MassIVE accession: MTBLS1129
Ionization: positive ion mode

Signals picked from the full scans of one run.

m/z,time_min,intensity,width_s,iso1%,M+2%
522.589,6.35,9.9e3,2,-,-
604.438,6.35,6.7e3,3,-,-
532.618,6.35,1.3e4,2,-,-
606.307,6.35,8.3e3,3,-,-
555.292,6.35,8.3e3,6,-,-
365.133,6.35,8.2e3,5,-,-
553.311,6.35,7.5e3,3,-,-
611.247,6.35,6.7e3,5,26,-
560.412,6.36,1.3e4,3,26,-
435.304,6.36,7.0e3,4,46,-
471.330,6.36,3.1e4,3,-,-
332.332,6.36,2.8e4,3,21,-
399.251,6.36,2.5e4,3,-,-
400.547,6.36,1.1e4,3,-,-
488.583,6.36,8.9e3,2,-,-
341.208,6.36,6.6e3,3,25,-
81.520,6.37,2.0e4,43,-,-
516.386,6.37,1.7e4,3,26,-
509.286,6.37,7.4e3,4,31,-
421.233,6.37,4.7e4,3,18,3
427.305,6.37,4.1e4,3,-,-
472.359,6.37,2.8e4,3,-,-
255.945,6.37,7.3e3,6,-,-
61.008,6.37,7.1e3,43,-,-
383.278,6.38,3.1e4,3,-,-
428.333,6.38,2.7e4,3,22,-
97.991,6.38,2.6e4,9,-,-
327.232,6.38,1.3e4,4,23,-
384.306,6.38,1.2e4,4,20,-
356.278,6.38,7.1e3,4,-,-
547.233,6.38,1.2e4,4,23,-
271.154,6.38,1.1e4,3,17,-
167.012,6.38,8.7e3,8,-,-
337.273,6.39,1.6e4,5,20,-
531.268,6.39,1.1e4,4,26,-
112.978,6.39,7.5e3,9,-,-
317.208,6.39,2.9e4,3,18,-
142.976,6.39,2.0e4,7,-,-
473.265,6.39,1.9e4,5,22,-
184.002,6.39,7.9e3,4,-,-
